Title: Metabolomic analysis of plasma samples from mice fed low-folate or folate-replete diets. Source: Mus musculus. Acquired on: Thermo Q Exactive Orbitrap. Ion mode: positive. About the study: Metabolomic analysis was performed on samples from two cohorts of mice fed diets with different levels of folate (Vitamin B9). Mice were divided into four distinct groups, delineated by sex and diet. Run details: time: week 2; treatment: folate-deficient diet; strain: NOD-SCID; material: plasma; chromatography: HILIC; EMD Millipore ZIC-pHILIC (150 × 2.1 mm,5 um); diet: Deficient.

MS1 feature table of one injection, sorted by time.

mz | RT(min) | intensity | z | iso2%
251.047 | 4.30 | 1.1e5 | - | -
88.039 | 4.30 | 1.0e5 | - | -
128.954 | 4.32 | 1.0e5 | - | -
212.014 | 4.34 | 1.9e5 | - | -
89.618 | 4.34 | 1.6e5 | - | -
242.113 | 4.34 | 1.4e5 | - | -
180.077 | 4.34 | 1.1e5 | - | -
90.177 | 4.34 | 1.0e5 | - | -
82.065 | 4.34 | 9.5e4 | - | -
126.066 | 4.36 | 1.1e6 | - | -
212.087 | 4.36 | 4.2e5 | - | -
84.508 | 4.36 | 4.2e5 | - | -
135.097 | 4.36 | 3.9e5 | - | -
87.175 | 4.36 | 1.6e5 | - | -
290.134 | 4.36 | 1.2e5 | - | -
183.102 | 4.36 | 1.1e5 | - | -
297.160 | 4.36 | 1.1e5 | - | -
98.060 | 4.36 | 9.1e4 | - | -
204.087 | 4.36 | 8.6e4 | - | -
194.085 | 4.38 | 5.5e5 | - | -
135.107 | 4.38 | 3.9e5 | - | -
212.081 | 4.38 | 1.5e5 | - | -
87.063 | 4.38 | 1.1e5 | - | -
140.047 | 4.38 | 9.5e4 | - | -
184.170 | 4.38 | 8.7e4 | - | -
160.097 | 4.40 | 3.7e5 | - | -
112.076 | 4.40 | 1.6e5 | - | -
838.558 | 4.40 | 1.3e5 | - | -
136.062 | 4.42 | 8.9e5 | - | -
176.038 | 4.42 | 2.9e5 | - | -
126.055 | 4.42 | 1.5e5 | - | -
167.118 | 4.42 | 1.2e5 | - | -
96.044 | 4.42 | 1.1e5 | - | -
155.082 | 4.42 | 1.0e5 | - | -
223.108 | 4.42 | 9.7e4 | - | -
166.097 | 4.44 | 7.3e5 | - | -
876.798 | 4.44 | 2.7e5 | - | -
208.108 | 4.44 | 1.3e5 | - | -
195.113 | 4.44 | 1.3e5 | - | -
192.102 | 4.44 | 1.3e5 | - | -
744.588 | 4.44 | 1.0e5 | - | -
117.085 | 4.46 | 6.5e5 | - | -
271.092 | 4.46 | 2.7e5 | - | -
132.066 | 4.46 | 2.5e5 | - | -
135.060 | 4.46 | 2.3e5 | - | -
128.082 | 4.46 | 9.5e4 | - | -
839.632 | 4.46 | 9.4e4 | - | -
217.118 | 4.48 | 5.4e5 | - | -
152.071 | 4.48 | 9.4e4 | - | -
84.620 | 4.50 | 1.7e5 | - | -
100.112 | 4.50 | 9.7e4 | - | -
115.087 | 4.52 | 2.8e5 | - | -
105.954 | 4.52 | 1.8e5 | - | -
204.160 | 4.52 | 1.5e5 | - | -
872.768 | 4.52 | 1.3e5 | - | -
164.092 | 4.52 | 1.2e5 | - | -
87.286 | 4.52 | 9.6e4 | - | -
123.081 | 4.52 | 9.4e4 | - | -
200.165 | 4.52 | 9.4e4 | - | -
888.568 | 4.52 | 9.0e4 | - | -
434.334 | 4.54 | 1.4e5 | - | -
153.091 | 4.54 | 9.0e4 | - | -
176.085 | 4.56 | 5.3e5 | - | -
158.081 | 4.56 | 3.6e5 | - | -
848.766 | 4.56 | 1.2e5 | - | -
195.123 | 4.56 | 1.1e5 | - | -
152.057 | 4.56 | 1.1e5 | - | -
171.149 | 4.58 | 1.1e6 | - | -
176.030 | 4.58 | 2.9e5 | - | -
176.081 | 4.58 | 2.4e5 | - | -
139.042 | 4.58 | 1.8e5 | - | -
387.179 | 4.58 | 1.2e5 | - | -
97.040 | 4.58 | 1.1e5 | - | -
140.118 | 4.58 | 1.0e5 | - | -
138.055 | 4.60 | 6.2e5 | - | -
176.100 | 4.60 | 5.8e5 | - | -
176.155 | 4.60 | 2.6e5 | - | -
238.119 | 4.60 | 2.0e5 | - | -
203.092 | 4.60 | 1.8e5 | - | -
176.105 | 4.60 | 1.3e5 | - | -
186.160 | 4.60 | 8.8e4 | - | -
171.076 | 4.62 | 6.3e5 | - | -
198.074 | 4.62 | 6.1e5 | - | -
177.089 | 4.62 | 3.6e5 | - | -
85.028 | 4.62 | 3.1e5 | - | -
186.076 | 4.62 | 2.5e5 | - | -
160.133 | 4.62 | 1.5e5 | - | -
182.085 | 4.62 | 1.2e5 | - | -
123.117 | 4.62 | 9.7e4 | - | -
102.091 | 4.62 | 9.6e4 | - | -
325.154 | 4.64 | 7.7e5 | 1 | -
131.034 | 4.64 | 6.5e5 | - | -
202.108 | 4.64 | 2.9e5 | - | -
296.149 | 4.64 | 2.2e5 | - | -
137.046 | 4.64 | 1.7e5 | - | -
210.134 | 4.64 | 1.1e5 | - | -
371.315 | 4.64 | 9.2e4 | - | -
328.173 | 4.66 | 4.0e5 | - | -
213.113 | 4.66 | 1.7e5 | - | -
84.620 | 4.66 | 1.6e5 | - | -
117.093 | 4.66 | 1.3e5 | - | -
160.069 | 4.66 | 1.2e5 | - | -
92.083 | 4.66 | 1.0e5 | - | -
249.185 | 4.66 | 9.1e4 | - | -
115.063 | 4.68 | 5.6e5 | - | -
227.125 | 4.68 | 4.3e5 | - | -
151.097 | 4.68 | 4.0e5 | - | -
329.005 | 4.68 | 3.0e5 | - | -
220.056 | 4.68 | 2.6e5 | - | -
125.082 | 4.68 | 1.6e5 | - | -
87.175 | 4.68 | 1.5e5 | - | -
219.136 | 4.68 | 1.4e5 | - | -
163.098 | 4.68 | 1.3e5 | - | -
289.047 | 4.68 | 1.3e5 | - | -
144.102 | 4.68 | 1.2e5 | - | -
746.568 | 4.68 | 1.2e5 | - | -
151.087 | 4.68 | 1.2e5 | - | -
167.101 | 4.68 | 1.2e5 | - | -
216.196 | 4.70 | 1.2e5 | - | -
89.090 | 4.70 | 1.1e5 | - | -
92.639 | 4.70 | 1.1e5 | - | -
254.069 | 4.70 | 9.4e4 | - | -
100.039 | 4.70 | 9.2e4 | - | -
118.082 | 4.72 | 3.3e5 | - | -
85.028 | 4.72 | 2.9e5 | - | -
139.067 | 4.72 | 1.3e5 | - | -
233.163 | 4.72 | 1.2e5 | - | -
85.048 | 4.72 | 1.1e5 | - | -
393.290 | 4.72 | 9.2e4 | - | -
339.141 | 4.74 | 8.1e5 | 1 | -
342.160 | 4.74 | 4.0e5 | - | -
208.072 | 4.74 | 2.5e5 | - | -
116.079 | 4.74 | 2.3e5 | - | -
217.015 | 4.74 | 1.9e5 | - | -
86.071 | 4.74 | 1.5e5 | - | -
89.618 | 4.74 | 1.3e5 | - | -
130.065 | 4.74 | 9.8e4 | - | -
242.100 | 4.76 | 2.9e5 | - | -
184.097 | 4.76 | 1.6e5 | - | -
394.189 | 4.76 | 1.3e5 | - | -
621.814 | 4.76 | 1.3e5 | - | -
163.076 | 4.76 | 1.3e5 | - | -
99.055 | 4.76 | 1.2e5 | - | -
215.139 | 4.78 | 5.1e5 | 1 | -
131.049 | 4.78 | 1.9e5 | - | -
124.039 | 4.78 | 1.5e5 | - | -
92.082 | 4.78 | 1.1e5 | - | -
92.639 | 4.78 | 9.8e4 | - | -
135.107 | 4.80 | 3.8e5 | - | -
437.170 | 4.80 | 1.6e5 | - | -
186.185 | 4.80 | 1.3e5 | - | -
151.112 | 4.80 | 1.2e5 | - | -
521.343 | 4.80 | 1.0e5 | - | -
112.051 | 4.82 | 1.1e6 | - | -
843.068 | 4.82 | 1.8e5 | - | -
248.064 | 4.82 | 1.8e5 | - | -
215.103 | 4.82 | 9.1e4 | - | -
864.575 | 4.82 | 9.0e4 | - | -
116.071 | 4.84 | 8.0e5 | - | -
451.157 | 4.84 | 2.3e5 | - | -
193.083 | 4.84 | 2.2e5 | - | -
120.074 | 4.84 | 1.8e5 | - | -
101.071 | 4.84 | 1.4e5 | - | -
92.638 | 4.84 | 1.2e5 | - | -
836.745 | 4.84 | 1.1e5 | - | -
212.106 | 4.86 | 3.9e5 | - | -
171.063 | 4.86 | 2.1e5 | - | -
212.015 | 4.86 | 2.0e5 | - | -
116.034 | 4.86 | 1.8e5 | - | -
785.648 | 4.86 | 1.2e5 | - | -
136.076 | 4.86 | 1.1e5 | - | -
139.076 | 4.86 | 1.1e5 | - | -
144.138 | 4.88 | 1.2e6 | 1 | -
149.081 | 4.88 | 7.9e5 | - | -
241.155 | 4.88 | 7.0e5 | - | -
834.760 | 4.88 | 6.9e5 | - | -
135.096 | 4.88 | 4.3e5 | - | -
170.096 | 4.88 | 4.2e5 | - | -
134.027 | 4.88 | 2.1e5 | - | -
135.061 | 4.88 | 2.0e5 | - | -
168.093 | 4.88 | 1.7e5 | - | -
88.039 | 4.88 | 1.5e5 | - | -
184.058 | 4.88 | 1.4e5 | - | -
434.334 | 4.88 | 1.3e5 | - | -
768.587 | 4.88 | 1.2e5 | - | -
176.071 | 4.88 | 1.2e5 | - | -
380.173 | 4.88 | 1.1e5 | - | -
97.076 | 4.88 | 1.0e5 | - | -
181.053 | 4.90 | 9.7e5 | - | -
166.078 | 4.90 | 4.7e5 | - | -
113.060 | 4.90 | 4.3e5 | - | -
120.076 | 4.90 | 4.1e5 | - | -
163.042 | 4.90 | 3.3e5 | - | -
91.971 | 4.90 | 2.7e5 | - | -
237.087 | 4.90 | 2.1e5 | - | -
119.069 | 4.90 | 1.7e5 | - | -
90.055 | 4.90 | 1.5e5 | - | -
211.169 | 4.90 | 1.5e5 | - | -
796.583 | 4.90 | 1.4e5 | - | -
271.129 | 4.90 | 1.4e5 | - | -
